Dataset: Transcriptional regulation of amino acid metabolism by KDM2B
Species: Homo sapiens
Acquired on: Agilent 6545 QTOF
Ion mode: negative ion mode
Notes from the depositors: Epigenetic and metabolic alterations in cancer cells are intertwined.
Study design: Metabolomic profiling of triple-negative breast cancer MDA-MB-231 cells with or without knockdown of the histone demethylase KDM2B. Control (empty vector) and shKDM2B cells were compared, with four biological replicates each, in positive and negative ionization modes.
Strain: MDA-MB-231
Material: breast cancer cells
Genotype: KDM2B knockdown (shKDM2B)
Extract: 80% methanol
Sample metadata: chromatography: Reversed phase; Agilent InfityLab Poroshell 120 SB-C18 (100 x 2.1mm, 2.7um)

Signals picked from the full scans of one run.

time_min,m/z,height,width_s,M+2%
5.09,401.168,3.5e4,4,-
5.10,271.048,4.3e4,56,-
5.10,187.871,4.2e4,63,-
5.11,293.151,9.3e4,4,-
5.11,233.930,5.3e4,5,-
5.13,229.882,1.4e5,103,-
5.13,179.841,9.4e4,63,-
5.14,223.848,1.8e5,66,-
5.14,205.839,1.5e5,47,-
5.14,177.844,9.9e4,66,-
5.14,265.859,4.8e4,33,-
5.15,229.156,1.1e5,4,-
5.15,102.947,7.3e4,13,-
5.15,230.882,5.7e4,76,-
5.15,185.874,5.6e4,75,-
5.15,222.852,5.5e4,65,-
5.15,220.855,5.3e4,59,-
5.15,209.833,4.0e4,53,-
5.15,171.065,3.8e4,63,-
5.15,189.931,6.1e4,66,-
5.15,267.856,4.9e4,54,-
5.16,198.935,2.5e5,334,-
5.16,170.832,4.9e4,3,-
5.19,127.000,3.9e4,7,-
5.19,171.011,6.0e4,3,-
5.19,390.134,5.1e4,4,-
5.20,345.178,1.8e5,4,-
5.20,232.064,8.3e4,8,-
5.21,264.091,6.0e4,3,-
5.22,170.870,4.9e4,4,-
5.23,208.061,6.2e4,4,-
5.23,355.097,3.9e4,4,-
5.25,228.885,7.6e4,104,-
5.26,158.081,6.6e4,5,-
5.26,504.214,6.5e4,4,-
5.28,319.096,3.9e4,3,-
5.29,227.103,1.3e5,4,-
5.30,99.044,8.1e4,3,-
5.30,127.039,3.9e4,5,-
5.31,130.050,3.7e4,33,-
5.35,188.038,7.4e4,4,-
5.36,279.098,3.0e5,4,-
5.36,233.930,5.5e4,12,-
5.36,350.896,3.8e4,4,-
5.37,142.050,4.2e4,6,-
5.40,422.193,7.7e4,4,-
5.40,181.049,3.6e4,3,-
5.41,542.261,3.8e4,4,-
5.42,308.135,2.5e5,4,-
5.43,291.100,6.4e4,6,-
5.45,411.189,4.6e4,5,-
5.47,330.167,8.0e4,4,-
5.47,178.977,4.5e4,67,-
5.47,320.117,4.3e4,8,-
5.48,130.016,3.5e4,5,-
5.50,352.854,7.0e4,261,-
5.50,161.045,6.6e4,313,-
5.50,189.076,4.5e4,4,-
5.53,157.050,1.6e5,33,-
5.54,102.955,7.4e4,9,-
5.56,171.065,7.6e4,10,-
5.57,178.034,5.1e4,5,-
5.57,336.881,3.4e4,5,-
5.58,300.904,2.3e5,4,64
5.58,158.081,1.8e5,4,-
5.58,98.060,1.0e5,3,-
5.58,388.173,5.3e4,4,-
5.59,265.133,6.7e4,5,-
5.59,464.687,3.5e4,4,-
5.60,332.060,2.2e5,5,39
5.60,231.087,8.7e4,83,-
5.60,296.082,5.5e4,4,-
5.60,127.075,3.9e4,7,-
5.61,267.081,7.5e4,5,-
5.63,259.130,2.0e5,4,-
5.64,158.977,7.9e4,9,-
5.64,215.056,4.0e4,58,-
5.68,293.151,3.6e4,4,-
5.69,176.024,9.0e4,43,-
5.69,125.059,3.9e4,26,-
5.69,188.022,3.8e4,24,-
5.69,235.022,5.2e4,32,-
5.69,130.016,3.4e4,8,-
5.72,500.206,6.0e4,4,-
5.74,491.645,3.8e4,4,-
5.76,102.955,7.4e4,11,-
5.76,525.166,3.6e4,4,-
5.77,99.007,6.4e4,282,-
5.78,419.242,6.0e4,5,-
5.80,274.986,1.1e5,5,-
5.80,235.079,5.9e4,2,-
5.80,144.034,5.8e4,41,-
5.80,319.984,3.8e4,4,-
5.80,380.146,3.5e4,3,-
5.82,197.042,1.1e5,6,-
5.83,255.026,3.5e4,11,-
5.84,103.039,6.7e4,4,-
5.86,426.135,4.6e4,4,-
5.88,215.082,1.1e5,4,-
5.89,328.151,3.8e4,4,-
